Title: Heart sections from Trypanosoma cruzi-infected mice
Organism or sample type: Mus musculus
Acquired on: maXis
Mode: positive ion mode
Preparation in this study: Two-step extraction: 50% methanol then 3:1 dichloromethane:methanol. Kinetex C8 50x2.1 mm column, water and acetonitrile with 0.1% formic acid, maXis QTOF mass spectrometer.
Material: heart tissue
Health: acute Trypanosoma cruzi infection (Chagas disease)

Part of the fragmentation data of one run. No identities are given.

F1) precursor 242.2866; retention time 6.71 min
| m/z | rel. int. |
|---|---|
| 85.067 | 10 |
| 105.050 | 8 |
| 144.080 | 6 |
| 165.101 | 12 |
| 183.110 | 8 |
| 188.113 | 13 |
| 242.286 | 100 |

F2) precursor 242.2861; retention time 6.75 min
| m/z | rel. int. |
|---|---|
| 91.054 | 5 |
| 113.020 | 18 |
| 119.065 | 8 |
| 129.049 | 8 |
| 170.075 | 5 |
| 188.122 | 6 |
| 202.107 | 8 |
| 227.150 | 11 |
| 242.287 | 100 |

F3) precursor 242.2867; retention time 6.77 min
| m/z | rel. int. |
|---|---|
| 80.999 | 5 |
| 113.017 | 8 |
| 127.037 | 5 |
| 129.047 | 10 |
| 152.106 | 10 |
| 225.059 | 6 |
| 225.133 | 7 |
| 242.286 | 100 |

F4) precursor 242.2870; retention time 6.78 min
| m/z | rel. int. |
|---|---|
| 110.072 | 6 |
| 133.029 | 11 |
| 145.044 | 5 |
| 156.134 | 15 |
| 161.071 | 14 |
| 169.081 | 12 |
| 175.059 | 11 |
| 242.288 | 100 |

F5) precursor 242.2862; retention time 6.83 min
| m/z | rel. int. |
|---|---|
| 81.071 | 8 |
| 113.018 | 10 |
| 123.095 | 11 |
| 129.053 | 11 |
| 131.026 | 6 |
| 147.092 | 6 |
| 162.109 | 5 |
| 168.058 | 9 |
| 187.103 | 7 |
| 208.141 | 10 |
| 214.136 | 8 |
| 242.287 | 100 |

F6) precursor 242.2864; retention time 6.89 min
| m/z | rel. int. |
|---|---|
| 85.102 | 5 |
| 86.067 | 10 |
| 129.054 | 10 |
| 147.041 | 5 |
| 242.286 | 100 |

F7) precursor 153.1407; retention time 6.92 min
| m/z | rel. int. |
|---|---|
| 82.067 | 8 |
| 96.087 | 9 |
| 110.076 | 11 |
| 111.077 | 10 |
| 111.093 | 7 |
| 124.086 | 10 |
| 136.054 | 5 |
| 136.107 | 4 |
| 153.141 | 100 |

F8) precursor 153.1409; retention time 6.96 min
| m/z | rel. int. |
|---|---|
| 77.043 | 14 |
| 94.067 | 6 |
| 95.061 | 5 |
| 106.056 | 8 |
| 110.074 | 9 |
| 124.092 | 12 |
| 125.081 | 9 |
| 153.140 | 100 |

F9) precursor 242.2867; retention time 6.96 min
| m/z | rel. int. |
|---|---|
| 113.014 | 22 |
| 129.050 | 24 |
| 169.080 | 12 |
| 171.089 | 8 |
| 172.088 | 9 |
| 242.287 | 100 |

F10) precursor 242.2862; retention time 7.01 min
| m/z | rel. int. |
|---|---|
| 91.058 | 11 |
| 95.051 | 9 |
| 113.017 | 28 |
| 129.043 | 9 |
| 145.042 | 10 |
| 175.102 | 16 |
| 242.289 | 100 |

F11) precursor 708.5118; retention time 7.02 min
| m/z | rel. int. |
|---|---|
| 91.056 | 9 |
| 184.077 | 17 |
| 251.048 | 20 |
| 307.111 | 10 |
| 327.077 | 99 |
| 328.085 | 18 |
| 383.143 | 63 |
| 384.143 | 28 |
| 439.203 | 100 |
| 440.208 | 18 |
| 495.268 | 84 |
| 496.268 | 21 |
| 497.273 | 9 |
| 551.329 | 37 |
| 552.334 | 17 |
| 553.336 | 6 |
| 607.393 | 56 |
| 608.392 | 14 |
| 663.459 | 34 |
| 664.457 | 20 |
| 665.458 | 8 |
| 708.510 | 15 |

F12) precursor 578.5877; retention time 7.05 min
| m/z | rel. int. |
|---|---|
| 86.099 | 26 |
| 87.110 | 5 |
| 95.090 | 7 |
| 98.988 | 6 |
| 109.103 | 6 |
| 125.004 | 18 |
| 126.006 | 11 |
| 184.074 | 29 |
| 185.079 | 5 |
| 251.257 | 5 |
| 264.272 | 18 |
| 266.287 | 100 |
| 267.287 | 36 |
| 268.299 | 8 |
| 282.278 | 6 |
| 285.330 | 5 |
| 312.329 | 31 |
| 560.576 | 6 |
| 561.580 | 5 |
| 575.411 | 10 |
| 576.418 | 7 |
| 578.592 | 10 |

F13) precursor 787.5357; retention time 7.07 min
| m/z | rel. int. |
|---|---|
| 86.099 | 23 |
| 123.058 | 8 |
| 123.094 | 11 |
| 124.089 | 97 |
| 125.002 | 16 |
| 125.084 | 32 |
| 184.076 | 100 |
| 185.078 | 7 |
| 327.078 | 8 |
| 383.143 | 5 |
| 439.206 | 7 |
| 495.266 | 9 |
| 551.333 | 5 |
| 607.392 | 5 |
| 663.455 | 4 |

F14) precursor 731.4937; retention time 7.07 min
| m/z | rel. int. |
|---|---|
| 86.099 | 31 |
| 125.002 | 18 |
| 184.075 | 100 |
| 185.080 | 7 |
| 327.078 | 5 |
| 383.142 | 5 |
| 439.198 | 4 |
| 686.438 | 40 |
| 687.443 | 39 |
| 688.443 | 8 |
| 731.497 | 6 |

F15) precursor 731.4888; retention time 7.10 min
| m/z | rel. int. |
|---|---|
| 86.099 | 30 |
| 125.003 | 21 |
| 184.076 | 100 |
| 185.076 | 4 |
| 327.082 | 7 |
| 383.139 | 5 |
| 439.204 | 6 |
| 495.265 | 9 |
| 551.330 | 5 |
| 607.390 | 6 |
| 685.439 | 5 |
| 686.439 | 53 |
| 687.439 | 44 |
| 688.445 | 10 |
| 731.495 | 4 |

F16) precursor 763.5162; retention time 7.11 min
| m/z | rel. int. |
|---|---|
| 86.099 | 21 |
| 101.073 | 40 |
| 104.109 | 5 |
| 125.002 | 22 |
| 184.075 | 100 |
| 185.078 | 9 |
| 760.579 | 4 |

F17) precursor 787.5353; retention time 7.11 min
| m/z | rel. int. |
|---|---|
| 86.099 | 17 |
| 123.058 | 11 |
| 123.094 | 13 |
| 124.089 | 100 |
| 125.002 | 11 |
| 125.085 | 31 |
| 184.075 | 87 |
| 327.080 | 9 |
| 383.140 | 8 |
| 439.204 | 9 |
| 495.267 | 12 |
| 551.329 | 5 |
| 607.390 | 6 |

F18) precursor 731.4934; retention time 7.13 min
| m/z | rel. int. |
|---|---|
| 86.099 | 28 |
| 125.003 | 20 |
| 184.075 | 100 |
| 383.141 | 4 |
| 439.203 | 7 |
| 495.269 | 5 |
| 686.440 | 28 |
| 687.441 | 26 |
| 688.445 | 5 |

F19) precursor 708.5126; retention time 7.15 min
| m/z | rel. int. |
|---|---|
| 147.119 | 11 |
| 251.048 | 19 |
| 307.113 | 9 |
| 327.079 | 65 |
| 328.082 | 14 |
| 383.142 | 67 |
| 384.145 | 13 |
| 439.206 | 76 |
| 440.210 | 20 |
| 495.267 | 100 |
| 496.271 | 25 |
| 497.276 | 6 |
| 551.330 | 45 |
| 552.333 | 16 |
| 607.393 | 56 |
| 608.396 | 17 |
| 609.399 | 5 |
| 663.456 | 31 |
| 664.459 | 13 |
| 708.509 | 15 |

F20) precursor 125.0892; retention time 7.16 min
| m/z | rel. int. |
|---|---|
| 79.057 | 23 |
| 80.052 | 22 |
| 83.062 | 100 |
| 84.060 | 16 |
| 107.063 | 80 |
| 110.052 | 25 |
| 125.087 | 92 |

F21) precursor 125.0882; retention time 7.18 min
| m/z | rel. int. |
|---|---|
| 80.060 | 12 |
| 83.063 | 100 |
| 84.047 | 49 |
| 95.048 | 13 |
| 107.059 | 13 |
| 125.085 | 72 |

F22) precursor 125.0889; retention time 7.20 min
| m/z | rel. int. |
|---|---|
| 81.058 | 24 |
| 83.063 | 100 |
| 84.057 | 44 |
| 97.052 | 26 |
| 107.063 | 44 |

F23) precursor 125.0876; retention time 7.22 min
| m/z | rel. int. |
|---|---|
| 80.049 | 21 |
| 82.066 | 22 |
| 83.063 | 97 |
| 84.055 | 14 |
| 125.090 | 100 |

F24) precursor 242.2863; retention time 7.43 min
| m/z | rel. int. |
|---|---|
| 84.048 | 6 |
| 121.101 | 6 |
| 121.149 | 3 |
| 125.102 | 9 |
| 183.095 | 9 |
| 242.287 | 100 |

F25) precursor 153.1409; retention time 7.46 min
| m/z | rel. int. |
|---|---|
| 96.084 | 7 |
| 107.090 | 15 |
| 110.074 | 17 |
| 111.071 | 9 |
| 111.084 | 10 |
| 118.066 | 11 |
| 118.084 | 7 |
| 123.092 | 7 |
| 124.085 | 8 |
| 137.096 | 11 |
| 153.139 | 100 |

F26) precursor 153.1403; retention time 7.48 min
| m/z | rel. int. |
|---|---|
| 83.067 | 8 |
| 96.084 | 22 |
| 110.077 | 10 |
| 111.094 | 8 |
| 135.056 | 9 |
| 137.092 | 5 |
| 153.140 | 100 |

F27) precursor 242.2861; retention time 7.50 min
| m/z | rel. int. |
|---|---|
| 74.928 | 10 |
| 79.024 | 10 |
| 83.090 | 7 |
| 125.100 | 10 |
| 129.049 | 9 |
| 143.065 | 8 |
| 168.061 | 10 |
| 200.215 | 14 |
| 227.138 | 6 |
| 242.288 | 100 |

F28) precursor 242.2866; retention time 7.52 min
| m/z | rel. int. |
|---|---|
| 113.018 | 11 |
| 129.046 | 6 |
| 135.828 | 7 |
| 145.045 | 6 |
| 181.164 | 9 |
| 185.093 | 9 |
| 242.286 | 100 |

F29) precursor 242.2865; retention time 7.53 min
| m/z | rel. int. |
|---|---|
| 85.102 | 13 |
| 113.017 | 9 |
| 116.026 | 9 |
| 118.012 | 10 |
| 147.096 | 13 |
| 171.114 | 10 |
| 223.164 | 6 |
| 242.288 | 100 |

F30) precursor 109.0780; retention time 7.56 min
| m/z | rel. int. |
|---|---|
| 93.058 | 12 |
| 109.079 | 100 |
